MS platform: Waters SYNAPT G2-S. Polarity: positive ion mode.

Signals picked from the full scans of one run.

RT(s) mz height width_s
25 690.1309 2.2e3 6
25 203.1066 2.2e3 9
25 433.2278 2.0e3 6
25 78.0335 2.0e3 8
25 298.6287 1.9e3 9
25 319.4187 1.8e3 10
25 319.6478 1.7e3 18
25 311.1668 1.6e3 6
25 295.1912 1.6e3 9
25 191.1426 1.5e3 9
25 297.8545 1.5e3 12
25 298.4409 1.4e3 6
25 317.0901 1.4e3 9
25 537.0077 1.4e3 13
25 207.1043 1.3e3 5
25 223.0865 1.3e3 13
25 351.0952 1.2e3 12
25 110.0599 1.2e3 5
25 90.9031 1.0e3 13
25 251.1180 1.0e3 5
25 166.0829 8.7e2 9
25 463.1713 8.3e2 10
26 297.1501 2.7e4 11
26 297.6874 9.8e3 5
26 437.1928 6.5e3 13
26 401.1441 5.5e3 10
26 297.7602 4.5e3 7
26 605.3084 3.9e3 10
26 237.5383 3.3e3 10
26 319.5033 2.9e3 12
26 319.6089 2.8e3 8
26 319.4548 2.8e3 13
26 338.3415 2.6e3 12
26 107.0489 2.3e3 9
26 319.2680 1.9e3 10
26 132.3411 1.5e3 8
26 319.8590 1.4e3 13
26 323.2253 1.4e3 12
26 221.1164 1.2e3 8
26 397.3815 1.0e3 6
27 319.7232 3.9e3 14
27 547.1836 3.7e3 13
27 319.3173 2.5e3 14
27 453.1677 1.4e3 13
27 319.2514 1.4e3 14
27 194.0959 1.1e3 9
27 329.2429 1.1e3 6
28 553.3914 4.5e3 15
28 663.4531 4.4e3 11
28 531.4072 2.7e3 10
28 319.6276 1.8e3 12
28 542.3728 1.6e3 8
28 607.3908 1.1e3 6
29 685.4350 3.8e3 11
29 277.1820 1.4e3 7
29 575.3919 9.8e2 11
29 701.4076 6.6e2 14
31 515.4122 7.3e4 15
31 385.1727 5.2e3 17
31 329.2138 4.8e3 15
31 599.3642 2.8e3 16
31 569.3652 2.4e3 28
31 143.0160 1.6e3 16
31 595.3521 1.2e3 15
31 534.3849 1.2e3 9
31 535.3830 8.4e2 13
31 319.2413 5.8e2 6
32 521.4209 1.4e3 15
32 319.4472 8.5e2 12
32 319.2000 8.0e2 9
32 597.3513 6.4e2 9
32 369.1952 6.1e2 7
32 556.4383 6.0e2 7
32 403.1813 5.5e2 14
33 537.3942 5.2e5 15
33 116.9747 7.3e2 9
33 577.3873 7.1e2 14
33 560.4698 6.6e2 15
33 589.3364 5.8e2 9
33 417.1890 4.4e2 12
34 647.4585 2.9e3 22
34 319.3870 9.8e2 4
34 297.7585 6.6e2 11
34 538.3430 5.8e2 14
34 537.7361 4.8e2 6
34 537.9428 4.7e2 13
34 569.3162 3.4e2 12
35 523.3780 6.3e2 12
35 537.8089 4.9e2 9
35 571.3621 4.9e2 19
35 576.3982 4.8e2 7
35 297.6337 4.5e2 9
35 538.3191 4.3e2 15
35 651.3277 4.0e2 6
35 201.0452 3.6e2 9
35 538.5745 3.2e2 10
35 463.1708 3.0e2 19
36 553.3688 3.0e4 22
36 518.4116 1.2e3 20
36 537.7909 5.1e2 9
36 583.3865 4.9e2 9
36 410.2209 4.7e2 15
36 537.8510 4.5e2 9
36 381.1432 3.0e2 8
37 538.5116 4.4e2 9
37 597.1879 3.6e2 7
37 141.9837 3.4e2 7
37 539.3463 3.2e2 5
37 185.1148 2.8e2 10
38 437.1945 9.1e2 10
38 551.4112 8.9e2 10
38 319.3283 4.3e2 10
38 319.4537 4.3e2 7
38 538.2215 4.2e2 8
38 209.9818 4.1e2 24
38 537.9192 4.1e2 7
38 297.3830 3.6e2 8
40 319.1409 4.8e2 10
40 146.9615 3.7e2 14
40 125.9862 3.0e2 17
41 297.4291 4.1e2 6
41 381.2599 2.4e2 9
42 319.2364 6.2e2 12
42 555.3951 3.0e2 12
42 125.9638 2.9e2 13
43 538.0146 4.1e2 9
43 216.1236 3.2e2 13
44 207.9858 3.7e2 12
44 494.2694 3.2e2 11
44 257.1169 3.2e2 6
44 186.9667 3.0e2 12
46 496.7650 5.5e2 10
46 556.3641 4.9e2 7
46 161.1323 3.5e2 15
46 237.1464 3.4e2 11
46 362.8653 3.2e2 8
47 319.3912 4.8e2 11
47 319.7987 3.0e2 8
48 319.6977 6.7e2 7
48 621.4871 5.2e2 10
48 319.6268 4.2e2 8
48 112.0949 3.2e2 16
50 319.4976 5.9e2 15
50 442.3001 3.2e2 20
50 183.1938 2.7e2 9
51 281.0517 3.6e2 8
52 319.7857 3.8e2 8
53 290.0741 3.9e2 16
53 111.9683 3.2e2 7
